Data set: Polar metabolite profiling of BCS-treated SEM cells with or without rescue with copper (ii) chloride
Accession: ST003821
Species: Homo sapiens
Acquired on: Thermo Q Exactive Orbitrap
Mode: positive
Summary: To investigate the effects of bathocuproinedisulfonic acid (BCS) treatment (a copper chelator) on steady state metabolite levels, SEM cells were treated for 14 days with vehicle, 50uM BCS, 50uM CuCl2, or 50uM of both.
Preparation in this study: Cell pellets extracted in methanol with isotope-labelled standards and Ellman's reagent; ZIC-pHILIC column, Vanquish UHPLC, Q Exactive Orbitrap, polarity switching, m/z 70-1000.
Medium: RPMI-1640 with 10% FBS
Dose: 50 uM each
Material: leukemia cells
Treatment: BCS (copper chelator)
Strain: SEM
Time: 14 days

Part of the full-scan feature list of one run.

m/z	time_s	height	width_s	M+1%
233.081	127	1.3e6	10	-
392.169	128	1.4e6	10	19
216.196	128	9.2e5	9	-
476.305	130	1.3e6	9	26
237.169	130	1.1e6	9	-
226.180	131	9.9e6	9	13
244.190	131	5.5e6	9	15
432.278	131	2.1e6	7	18
348.063	131	9.4e5	18	-
459.067	133	1.2e7	9	25
236.047	133	1.1e6	9	-
472.274	133	9.7e5	9	-
207.149	133	8.8e5	10	-
388.253	134	2.3e6	7	20
193.143	134	2.1e6	7	-
135.102	136	8.6e6	6	6
344.227	136	3.0e6	7	-
206.092	136	1.7e6	7	-
212.164	137	1.2e6	7	-
222.032	139	4.3e6	6	-
300.201	139	3.1e6	6	-
283.175	139	2.0e6	6	-
224.029	139	1.4e6	6	-
427.094	139	1.4e6	6	-
251.175	139	1.3e6	7	-
172.133	139	1.0e6	15	-
239.066	140	3.0e7	4	11
192.159	140	2.0e7	7	9
239.149	140	1.4e7	6	11
443.231	140	3.5e6	9	28
256.175	140	3.5e6	4	-
445.051	140	3.3e6	6	-
195.077	140	2.2e6	6	-
302.195	140	1.9e6	6	-
137.060	140	1.3e6	22	-
336.064	140	1.2e6	6	-
149.071	140	1.2e6	6	-
154.050	140	1.1e6	6	-
198.149	140	1.1e6	6	-
365.007	140	1.0e6	4	-
245.138	140	8.8e5	6	-
151.087	140	8.8e5	7	-
174.149	140	8.6e5	6	-
521.083	142	6.2e6	7	28
137.071	142	2.0e6	10	-
431.035	142	1.3e6	7	-
195.123	143	2.1e7	12	8
212.149	143	1.4e6	10	-
167.081	148	2.7e6	7	-
114.091	149	6.0e6	16	7
139.087	151	1.1e6	15	10
167.081	154	4.5e6	12	8
127.039	157	4.8e6	12	7
256.081	157	1.2e6	14	11
138.091	160	2.9e6	12	8
253.104	160	8.9e5	106	-
125.071	161	1.7e6	15	7
151.096	163	1.1e7	15	7
168.123	163	3.0e6	15	6
171.076	164	2.1e6	17	8
431.035	170	9.3e5	18	21
197.045	173	5.4e6	15	9
521.083	173	3.7e6	32	29
96.044	173	1.7e6	9	-
111.055	173	1.3e6	9	-
227.066	173	1.2e6	15	11
169.097	175	3.1e6	14	8
417.020	178	3.3e6	15	21
118.050	178	1.8e6	9	-
137.071	178	1.8e6	15	8
153.066	178	9.2e5	12	-
155.081	179	1.3e7	12	7
201.087	179	2.9e6	11	8
102.055	179	2.4e6	14	4
84.044	179	1.7e6	9	-
202.180	179	9.0e5	22	13
83.060	182	1.6e6	16	5
123.055	184	6.8e6	14	7
172.060	191	1.3e6	13	-
242.066	194	1.2e6	13	12
156.065	194	8.9e5	19	8
136.087	196	8.8e5	35	-
166.097	203	2.6e6	25	10
311.073	205	1.4e6	18	15
141.066	206	4.5e6	18	7
289.091	210	6.9e6	18	12
127.039	210	6.5e6	19	7
170.081	210	5.4e6	7	10
149.071	210	1.1e6	22	-
111.055	210	9.4e5	12	-
185.092	212	2.8e7	18	9
101.071	212	8.8e6	15	4
466.906	212	5.0e6	28	15
167.081	212	2.3e6	18	10
878.871	213	3.9e6	20	39
873.915	216	3.5e6	23	37
482.904	216	1.1e6	35	16
468.902	216	9.0e5	28	20
450.932	218	1.4e7	25	17
477.949	219	9.0e6	45	16
113.071	219	5.9e6	18	6
232.154	219	5.6e6	25	13
127.087	219	3.1e6	16	6
187.060	219	1.5e6	23	13
846.897	219	1.3e6	15	32
212.095	221	1.1e7	74	-
143.081	221	1.7e6	6	-
217.070	221	9.0e5	28	-
445.951	225	1.3e6	51	-
213.098	225	8.7e5	64	-
257.077	226	5.6e6	55	11
99.055	228	3.1e6	12	-
445.976	229	1.5e8	82	18
143.081	231	3.8e6	13	8
114.091	232	1.2e6	12	-
171.076	240	4.0e6	20	8
172.060	240	2.5e6	20	8
180.087	241	2.2e6	28	8
841.941	245	1.2e6	68	45
410.939	248	2.6e6	70	-
141.066	257	1.1e6	13	7
143.081	267	1.2e7	22	7
129.066	269	3.6e6	7	-
413.993	269	3.4e6	16	-
148.060	270	3.2e6	10	8
157.097	270	2.5e6	12	8
117.085	272	2.4e6	7	-
114.066	275	3.9e6	16	5
129.066	276	5.7e6	9	6
220.118	276	4.2e6	80	-
117.085	276	2.7e6	10	5
148.060	282	3.9e6	42	-
144.982	291	1.1e6	102	-
201.087	298	2.5e6	25	11
187.108	299	1.4e6	26	12
176.113	304	3.0e7	9	-
171.076	304	1.4e6	23	10
414.033	305	1.5e6	55	-
120.081	308	8.7e6	12	7
88.076	308	2.5e6	13	4
166.086	309	1.7e7	20	11
176.113	311	3.6e7	15	-
129.105	311	2.2e7	20	-
175.110	311	2.9e6	19	-
202.071	311	1.7e6	19	9
128.101	311	1.7e6	20	-
89.997	311	1.4e6	57	-
168.011	315	3.8e6	70	-
173.092	323	8.5e6	17	7
413.993	328	4.4e6	51	-
130.159	328	1.3e6	16	-
92.110	328	1.1e6	6	-
86.096	331	2.9e6	4	-
192.087	334	1.6e6	19	13
89.996	337	1.4e6	7	-
528.074	337	1.1e6	36	28
86.096	340	4.5e6	16	6
168.011	346	3.9e6	28	-
413.982	346	3.6e6	70	-
204.123	346	1.9e6	25	12
809.973	347	3.3e7	82	35
89.997	347	1.6e6	13	-
414.004	350	4.3e8	74	18
378.967	350	5.4e6	74	14
353.115	353	2.5e6	9	17
398.975	355	1.8e6	9	18
364.988	356	3.5e6	99	-
217.118	356	9.9e5	16	-
118.086	358	5.2e7	13	6
86.096	358	1.2e7	10	-
351.009	358	4.8e6	102	17
301.048	358	1.9e6	15	14
367.004	358	1.2e6	95	25
336.023	358	1.1e6	38	-
337.030	359	8.6e6	66	13
215.055	359	7.6e6	34	9
168.011	359	6.1e6	29	8
335.015	359	1.6e6	31	-
197.044	359	1.1e6	23	15
203.055	359	9.4e5	54	-
127.073	360	3.0e6	16	3
114.091	362	1.4e6	128	-
132.102	363	4.7e7	18	7
149.023	363	2.6e6	92	-
139.119	365	3.6e7	19	0
86.096	365	1.3e7	13	6
418.960	365	8.6e6	34	14
92.110	365	8.0e6	19	-
138.116	365	1.1e6	13	-
814.929	366	4.2e6	40	36
90.055	368	5.0e6	25	4
434.933	369	2.4e6	54	16
150.058	374	1.9e6	6	-
102.055	378	7.7e6	26	4
120.065	378	5.9e6	26	4
201.087	378	1.1e6	19	11
133.032	380	3.3e6	7	-
150.058	388	1.3e7	22	6
138.049	388	1.1e7	16	-
205.097	388	5.5e6	21	12
